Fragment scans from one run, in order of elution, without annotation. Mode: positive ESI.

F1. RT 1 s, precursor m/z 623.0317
125.990:49 269.935:55 287.948:50 289.940:65 290.928:56 329.957:51 331.955:139 351.958:96 353.954:59 393.970:246 395.966:54 413.977:166 415.972:143 455.989:230 457.982:81 475.993:261 477.989:374 478.987:57 540.006:999 541.007:147 558.020:362 623.033:904

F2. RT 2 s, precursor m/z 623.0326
125.990:58 269.938:51 289.942:60 311.947:51 329.958:54 331.954:130 351.961:103 353.955:51 373.962:54 393.969:233 395.967:47 413.975:185 415.973:142 455.987:221 457.984:67 475.996:244 477.988:441 478.980:52 540.005:999 541.009:118 558.017:392 623.033:987

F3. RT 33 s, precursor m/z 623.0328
125.992:45 287.947:43 289.941:79 290.926:53 291.939:42 331.953:153 333.950:46 351.961:91 352.947:48 353.954:49 393.970:246 413.975:165 415.968:146 455.987:218 457.988:52 475.993:211 477.988:422 539.886:44 540.006:999 541.005:109 558.017:339 623.033:861

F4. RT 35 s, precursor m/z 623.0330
269.936:55 287.946:63 289.943:66 290.925:50 331.953:147 333.949:51 349.964:47 351.960:106 353.956:43 393.969:254 413.976:166 415.972:138 455.985:219 457.977:46 475.995:242 477.990:423 478.977:55 540.007:999 541.012:121 558.018:339 559.013:42 623.033:951

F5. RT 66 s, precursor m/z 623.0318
125.990:46 269.936:65 289.942:80 291.937:47 331.952:134 351.960:99 353.955:55 373.963:46 393.970:281 395.965:46 413.977:163 415.971:139 455.987:261 457.985:72 475.992:258 477.989:432 478.984:61 540.006:999 541.006:139 558.015:356 559.017:54 623.032:943

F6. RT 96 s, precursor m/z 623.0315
125.991:44 269.938:44 287.949:49 289.942:77 291.936:44 331.954:121 351.962:87 353.955:47 373.965:47 393.970:246 395.967:50 413.975:133 415.971:135 455.989:202 457.982:76 475.994:237 477.991:410 478.985:57 540.007:999 541.008:96 558.018:341 623.031:917

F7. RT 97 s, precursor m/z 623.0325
125.991:42 269.938:44 287.946:55 289.942:71 331.952:133 333.952:55 351.959:78 353.952:48 393.971:246 395.965:53 413.978:153 415.972:142 455.987:205 457.978:50 475.991:218 477.988:378 478.983:50 540.006:999 541.010:117 558.017:322 559.015:41 623.032:874

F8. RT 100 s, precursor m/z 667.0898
279.067:46 331.127:46 413.985:45 456.003:46 540.017:102 541.020:67 558.026:52 621.918:85 622.028:999 622.963:45 623.045:197

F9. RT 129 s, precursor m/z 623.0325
269.934:42 289.943:72 291.938:41 331.954:123 351.960:89 352.943:44 353.950:47 373.967:46 393.970:246 395.970:47 413.974:133 415.972:144 455.987:217 457.983:76 475.994:240 477.989:404 478.989:44 540.006:999 541.009:116 558.017:331 559.019:52 623.032:957

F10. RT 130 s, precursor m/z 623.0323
287.947:52 289.943:68 291.939:50 311.947:44 329.961:41 331.952:132 333.949:44 351.960:90 353.957:49 373.966:45 393.969:209 413.975:124 415.972:134 455.989:216 457.983:73 475.992:237 477.989:370 478.986:52 540.006:999 541.013:103 558.018:378 623.032:916

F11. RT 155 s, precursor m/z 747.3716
173.097:59 199.113:74 215.136:90 245.097:208 246.075:42 246.100:64 254.161:66 265.123:103 273.124:69 279.088:81 298.179:205 358.192:45 362.082:58 362.174:999 363.172:170 364.171:66 386.193:86 387.154:42 399.129:83 466.243:52 683.383:67 747.365:130

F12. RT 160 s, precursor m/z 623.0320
125.991:45 269.940:42 287.945:45 289.940:78 311.947:43 329.956:45 331.950:98 333.950:44 351.958:82 353.956:51 393.971:213 413.978:141 415.970:153 455.987:193 457.979:72 475.993:192 477.989:372 478.983:63 540.006:999 541.008:133 558.016:309 623.031:915

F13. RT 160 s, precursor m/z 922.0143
114.071:10 279.091:15 280.071:9 300.057:8 301.071:364 302.082:48 303.071:15 342.088:9 415.153:7 519.011:7 545.960:9 622.016:7 644.017:7 677.970:18 699.176:8 727.953:7 762.236:8 789.875:9 789.966:19 790.015:27 807.961:7 922.014:999

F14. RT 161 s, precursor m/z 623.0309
125.990:62 269.936:49 287.947:65 289.941:82 290.926:60 311.948:47 331.954:125 333.949:53 351.959:96 393.969:237 395.964:48 413.977:149 415.969:149 455.987:211 457.983:69 475.992:210 477.989:411 478.982:48 540.006:999 541.008:138 558.015:335 623.032:896

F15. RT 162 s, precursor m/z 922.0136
226.029:8 248.892:7 295.112:7 300.975:9 301.020:16 301.074:273 301.135:10 302.071:35 303.041:10 319.086:9 366.132:8 539.996:7 565.880:7 565.946:8 587.193:8 616.204:7 677.979:14 789.965:20 790.045:10 790.996:9 919.865:9 922.015:999

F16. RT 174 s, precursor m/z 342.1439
105.033:999 106.032:169 120.074:32 124.044:22 155.132:30 162.101:22 167.097:29 174.095:111 175.090:39 176.088:26 183.143:43 198.061:35 200.130:26 202.103:30 203.103:33 206.031:27 220.091:27 236.935:23 283.122:25 324.140:22 326.006:23 327.076:30

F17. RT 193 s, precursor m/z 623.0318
125.991:45 269.938:44 287.949:52 289.942:87 290.927:53 291.941:46 331.953:120 351.957:76 373.964:56 393.969:234 395.966:54 413.976:166 415.972:142 455.990:217 457.984:66 475.994:256 477.990:405 478.985:56 540.006:999 541.006:116 558.017:358 623.033:894

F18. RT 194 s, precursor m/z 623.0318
269.938:50 287.947:42 289.943:79 290.928:53 331.954:108 333.951:43 351.958:73 353.955:49 373.963:41 393.970:229 413.974:147 415.972:150 455.990:177 457.983:71 475.994:243 477.989:337 478.983:45 540.007:999 541.008:99 558.018:313 559.023:42 623.032:906

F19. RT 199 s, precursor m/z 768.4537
148.055:27 173.126:27 185.090:52 199.182:73 201.123:25 204.087:24 227.171:98 261.144:43 282.144:63 298.176:93 348.174:25 365.218:44 367.224:35 395.219:47 445.224:131 446.227:33 542.095:24 542.282:999 543.289:283 544.276:50 621.394:25 768.448:26

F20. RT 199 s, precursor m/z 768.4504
126.050:35 167.085:38 173.083:32 173.131:42 185.087:61 195.110:53 199.177:43 201.121:51 227.175:109 261.147:33 282.147:78 283.149:41 298.175:44 299.170:44 445.223:127 446.232:71 542.125:47 542.276:999 543.277:256 544.235:38 544.307:45 768.444:42

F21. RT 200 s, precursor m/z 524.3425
120.083:81 130.085:42 175.029:35 183.149:789 184.149:134 185.089:40 198.125:43 211.145:999 212.143:153 215.138:597 216.141:177 247.142:37 258.133:42 265.166:35 309.143:35 310.215:104 311.204:42 312.227:35 314.206:144 321.187:43 333.223:35 467.252:35

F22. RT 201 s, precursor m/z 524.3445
136.072:49 153.071:43 158.066:42 168.111:44 181.020:41 183.149:910 184.139:92 184.158:68 197.126:73 211.143:999 212.141:135 215.136:679 216.136:65 217.143:44 267.118:46 269.067:44 297.175:67 310.210:82 314.182:42 353.235:45 356.038:40 401.159:43

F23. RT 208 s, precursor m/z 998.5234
126.056:64 195.112:67 219.149:49 247.145:77 298.138:73 363.201:51 441.255:49 492.258:96 493.236:52 558.272:98 621.269:57 655.243:51 655.315:216 656.343:82 752.241:89 752.380:999 753.396:476 754.349:73 754.388:101 755.372:75 828.253:70 998.523:182

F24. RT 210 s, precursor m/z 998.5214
167.122:53 195.110:67 219.129:56 247.141:71 298.126:78 344.199:71 355.178:44 363.203:91 441.256:69 492.224:48 493.257:55 558.240:40 621.259:51 655.264:68 655.331:289 656.327:68 752.271:75 752.384:999 753.257:44 753.397:525 754.398:104 998.509:72

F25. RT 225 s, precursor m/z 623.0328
287.949:54 289.941:77 290.928:51 291.940:60 331.955:109 333.950:50 351.958:74 353.951:50 373.961:47 393.970:229 395.966:52 413.975:154 415.970:146 416.960:49 455.988:198 457.981:72 475.991:218 477.989:391 540.007:999 541.009:106 558.017:320 623.032:819

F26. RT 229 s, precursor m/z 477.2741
95.057:59 126.021:93 157.101:78 158.076:63 159.111:72 174.131:79 175.143:70 199.146:86 208.068:63 213.163:56 217.101:60 217.161:219 229.083:59 335.198:59 352.206:65 352.260:240 353.267:114 354.273:64 379.273:357 380.266:73 381.280:55 477.275:999

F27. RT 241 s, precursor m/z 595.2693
181.978:21 199.988:94 218.004:68 508.234:24 518.198:27 518.231:57 536.159:33 536.235:246 537.232:119 538.262:27 552.216:52 554.246:866 555.252:238 556.235:87 557.258:26 570.243:29 571.248:22 572.084:29 572.252:999 573.261:306 574.262:115 577.256:37

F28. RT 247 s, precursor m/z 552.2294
126.021:20 148.005:38 199.935:14 199.989:23 201.158:13 209.047:14 217.999:27 224.059:16 249.156:18 365.252:19 395.153:13 482.224:23 500.253:16 509.490:13 518.235:16 524.222:20 534.144:24 534.222:70 535.216:28 536.214:17 550.186:36 552.231:999

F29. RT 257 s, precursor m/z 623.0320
287.947:45 289.943:78 290.927:44 291.938:41 331.952:101 351.959:84 353.956:53 373.963:45 393.969:206 395.965:40 413.975:149 415.973:121 455.987:195 457.984:63 475.992:215 477.989:394 478.985:54 540.007:989 541.009:111 558.016:374 559.022:42 623.031:999

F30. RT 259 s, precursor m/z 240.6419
105.069:213 107.084:144 108.010:265 109.102:115 119.085:130 121.100:126 126.022:999 131.085:133 133.101:138 135.117:200 145.101:205 147.115:300 159.117:238 161.132:377 171.118:122 173.131:155 175.147:168 185.133:122 187.148:137 199.147:179 201.163:125 213.163:122

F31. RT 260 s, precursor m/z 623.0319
289.943:72 290.928:47 291.938:41 329.956:45 331.953:122 333.947:44 351.961:84 373.964:43 393.968:208 395.967:46 413.974:134 415.971:142 455.986:204 457.984:70 475.994:225 477.988:424 478.990:49 540.006:999 541.008:122 558.018:326 559.020:41 623.032:994

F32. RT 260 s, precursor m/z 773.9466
201.165:13 224.061:11 255.208:13 337.249:18 462.267:70 463.269:23 480.276:999 481.280:301 482.277:90 483.279:16 498.286:113 499.290:32 516.298:48 517.303:15

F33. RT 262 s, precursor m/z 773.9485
201.161:18 215.180:11 224.060:11 255.206:16 309.252:10 337.248:29 462.269:89 463.271:23 464.261:16 480.276:999 481.279:324 482.276:82 483.268:19 498.288:102 499.289:24 500.297:14 516.296:34 517.300:16 520.274:29 521.269:10

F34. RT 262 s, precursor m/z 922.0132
126.016:10 245.122:11 285.258:11 337.260:30 462.258:36 463.287:10 480.142:13 480.278:293 481.163:11 481.230:15 481.285:62 482.237:13 482.275:21 483.294:12 498.219:12 498.282:33 502.247:12 520.261:12 565.975:16 677.986:19 790.002:33 922.014:999

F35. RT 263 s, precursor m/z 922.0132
126.025:14 175.146:10 337.247:13 344.158:11 355.255:14 387.239:22 405.264:17 406.235:10 462.262:27 480.148:14 480.200:24 480.278:167 481.281:34 482.287:16 520.271:11 536.250:10 554.243:12 561.260:12 678.018:11 790.007:45 790.896:11 922.014:999

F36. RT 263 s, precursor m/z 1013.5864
126.021:21 161.131:12 201.168:10 208.061:11 224.059:12 255.212:11 337.254:18 355.259:15 462.270:97 463.273:31 464.283:13 480.277:999 481.278:278 482.281:73 483.285:11 498.196:14 498.289:155 499.296:60 500.290:15 516.293:22 520.271:26

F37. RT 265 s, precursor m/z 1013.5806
126.022:38 175.145:13 201.166:29 224.055:16 337.250:36 338.260:17 355.256:28 462.269:130 463.269:40 464.265:22 480.276:999 481.279:297 482.281:83 483.283:18 498.216:14 498.285:173 499.295:47 500.290:28 516.296:23 520.276:58 521.281:17 538.291:12

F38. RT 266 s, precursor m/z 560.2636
145.093:26 169.985:35 242.007:26 255.172:27 284.038:29 341.181:26 355.248:28 480.256:45 506.225:27 524.228:45 526.275:32 534.200:48 537.237:26 541.769:28 542.246:42 555.266:46 556.222:31 557.198:33 557.259:29 557.327:33 558.198:35 560.267:999

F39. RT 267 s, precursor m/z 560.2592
107.081:35 120.072:28 133.968:30 147.111:38 169.982:32 213.126:33 260.109:33 331.080:32 348.855:28 360.090:28 402.193:46 461.310:34 503.338:28 539.226:30 557.239:36 558.228:73 560.258:999

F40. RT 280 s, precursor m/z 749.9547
126.022:11 175.145:11 201.163:17 208.064:18 215.180:11 339.264:33 340.268:11 464.281:999 465.283:299 466.281:82 467.285:21 482.294:124 483.296:37 484.294:13 500.302:18

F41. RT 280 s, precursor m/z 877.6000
126.020:43 149.125:23 175.151:27 201.111:18 201.162:66 208.064:40 215.174:28 302.134:26 321.250:18 339.268:43 340.269:19 356.193:22 378.297:52 379.306:27 464.133:24 464.280:999 465.281:262 466.226:19 466.281:95 467.285:25 482.290:109 483.302:18

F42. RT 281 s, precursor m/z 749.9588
126.024:13 201.163:28 208.063:15 215.181:12 321.260:12 339.267:36 464.281:999 465.173:10 465.285:314 466.283:95 467.277:17 482.292:144 483.299:47 500.298:13

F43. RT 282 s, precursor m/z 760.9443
148.005:70 184.074:59 208.065:31 321.263:30 339.264:51 382.193:38 464.283:999 465.287:259 466.282:153 467.283:40 481.283:45 482.291:242 483.284:55 486.178:34 486.205:40 486.265:305 487.270:46 504.274:300 505.281:106 522.284:707 523.287:160 524.287:103

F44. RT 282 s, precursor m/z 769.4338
175.146:40 201.162:33 208.069:32 339.265:65 340.274:39 464.203:64 464.282:999 465.214:39 465.275:186 466.267:54 482.284:68 483.292:33 486.258:124 502.238:63 504.217:37 504.272:123 505.276:66 522.167:46 522.287:447 523.287:139 524.284:41 544.275:42

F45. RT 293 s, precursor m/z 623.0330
269.933:42 287.945:55 289.944:60 291.941:42 331.950:108 333.946:47 351.955:66 353.954:66 393.970:224 395.968:45 413.975:124 415.971:139 455.985:191 457.989:50 475.995:238 477.987:377 478.996:60 540.006:999 541.005:111 558.017:392 559.022:42 623.031:907

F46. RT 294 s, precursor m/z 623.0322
287.945:48 289.941:78 290.927:48 291.936:50 331.952:138 333.951:48 351.959:98 353.958:48 373.963:55 393.969:275 395.964:46 413.976:143 415.970:158 455.984:229 457.985:64 475.993:303 477.989:443 478.986:57 540.005:999 541.009:100 558.018:364 623.031:987

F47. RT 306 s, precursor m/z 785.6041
149.135:72 161.133:72 175.146:77 180.136:62 181.130:50 189.129:46 189.161:57 194.154:52 201.168:85 215.173:81 257.194:59 321.260:76 339.266:245 340.269:86 355.250:86 356.223:60 356.289:999 357.216:45 357.281:467 358.279:76 374.307:132 375.297:46

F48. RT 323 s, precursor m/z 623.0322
287.949:61 289.946:101 290.929:42 311.950:50 331.955:107 351.962:99 352.940:49 353.956:50 373.964:56 393.970:254 413.978:161 415.974:156 455.987:243 457.982:73 475.993:257 477.990:387 478.987:62 540.006:999 541.011:111 558.016:340 559.020:51 623.032:976

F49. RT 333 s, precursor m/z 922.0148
135.003:47 138.907:33 140.034:30 140.067:266 282.279:69 357.277:90 358.291:47 365.307:51 383.315:80 401.346:38 415.284:71 433.302:42 436.381:161 449.263:43 481.290:33 495.222:89 496.220:36 534.334:31 677.986:25 789.951:26 789.998:35 922.017:999

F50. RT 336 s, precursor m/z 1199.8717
357.277:53 358.281:14 415.280:999 416.283:261 417.287:40 433.290:222 434.294:64 611.428:10 807.575:66 808.578:36 809.581:10

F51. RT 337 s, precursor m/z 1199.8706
357.276:82 358.281:21 415.280:999 416.283:261 417.287:40 433.291:211 434.295:54 611.429:10 611.933:10 807.576:55 808.574:29

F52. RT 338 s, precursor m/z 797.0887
113.097:36 146.993:33 189.170:36 195.138:45 243.195:39 275.193:50 339.258:66 340.259:39 355.256:51 357.279:999 358.287:258 359.247:43 373.215:35 373.278:75 375.293:82 376.288:35 391.293:63 406.334:40 407.269:46 415.282:809 416.282:334 433.295:182

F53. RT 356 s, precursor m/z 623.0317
269.935:53 287.941:58 289.944:77 290.929:47 291.935:62 329.954:49 331.952:132 351.961:88 352.944:49 373.961:62 393.969:231 395.966:49 413.975:142 415.975:150 455.988:216 457.980:75 475.993:302 477.990:432 540.005:999 541.002:127 558.016:375 623.031:951

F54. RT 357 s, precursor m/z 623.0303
125.990:61 287.947:61 289.941:101 290.930:55 311.946:56 329.955:49 331.951:116 333.947:52 351.962:82 353.957:82 393.971:237 413.977:177 415.971:163 455.987:236 457.979:112 475.993:260 477.989:431 478.979:56 540.003:999 541.009:125 558.017:365 623.032:906

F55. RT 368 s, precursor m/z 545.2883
140.067:214 142.936:999 143.160:29 150.053:37 160.954:65 165.062:31 186.064:30 208.121:31 238.089:32 253.081:33 255.210:34 331.230:34 372.153:30 374.974:34 407.331:35 487.262:36 542.409:31 543.310:34 543.398:30 545.285:435

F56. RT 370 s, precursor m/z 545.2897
100.098:51 135.114:55 140.051:53 142.895:65 142.937:999 146.983:127 160.937:53 164.932:58 180.098:67 267.169:55 269.042:57 289.101:62 341.288:51 412.284:62 487.272:64 488.211:68 528.402:97 529.409:67 545.288:691

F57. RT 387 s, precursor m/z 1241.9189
429.161:16 429.296:999 430.298:265 431.300:39 447.306:258 448.312:72 449.307:12

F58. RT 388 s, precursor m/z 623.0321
287.944:54 289.940:83 290.925:68 331.950:161 351.962:140 373.963:55 391.966:53 393.969:221 395.968:78 413.980:159 415.973:125 455.986:208 457.983:90 475.950:62 475.990:242 477.991:474 478.992:54 540.005:999 541.001:127 558.018:361 559.029:48 623.033:919

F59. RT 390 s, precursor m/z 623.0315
287.951:59 289.943:106 290.928:89 291.936:80 309.953:59 329.954:65 331.952:132 349.958:63 351.959:102 353.953:69 393.970:306 413.978:204 415.968:172 455.986:263 457.986:74 475.989:251 477.989:394 478.990:57 540.003:999 541.002:127 558.019:435 623.034:934

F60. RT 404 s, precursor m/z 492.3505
104.103:13 147.073:16 147.109:13 149.130:15 157.064:15 168.062:13 173.134:17 187.154:20 190.049:32 204.067:262 205.071:33 206.184:15 216.069:264 217.078:23 230.088:37 231.076:13 245.092:18 339.343:20 475.376:21 476.279:13 490.308:14 492.349:999

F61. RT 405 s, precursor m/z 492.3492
127.005:14 178.055:13 190.051:45 204.067:200 205.058:43 205.193:13 216.068:223 217.069:38 218.076:23 230.091:21 244.095:13 289.936:15 309.209:27 309.333:16 339.091:14 448.289:13 478.333:13 490.301:20 492.350:999

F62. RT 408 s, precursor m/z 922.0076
107.971:26 129.024:26 158.961:28 301.129:120 301.204:33 302.139:35 353.282:27 644.013:26 696.712:28 922.010:999

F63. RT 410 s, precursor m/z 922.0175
181.013:33 184.073:42 201.066:35 226.935:60 228.037:36 242.916:36 301.141:186 302.141:46 310.922:33 398.834:34 530.138:36 666.465:32 922.013:999

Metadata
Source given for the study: animalia
Acquired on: maXis
Preparation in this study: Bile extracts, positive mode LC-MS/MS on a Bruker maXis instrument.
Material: bile
Method: positive mode LC-MS/MS, maXis
Study: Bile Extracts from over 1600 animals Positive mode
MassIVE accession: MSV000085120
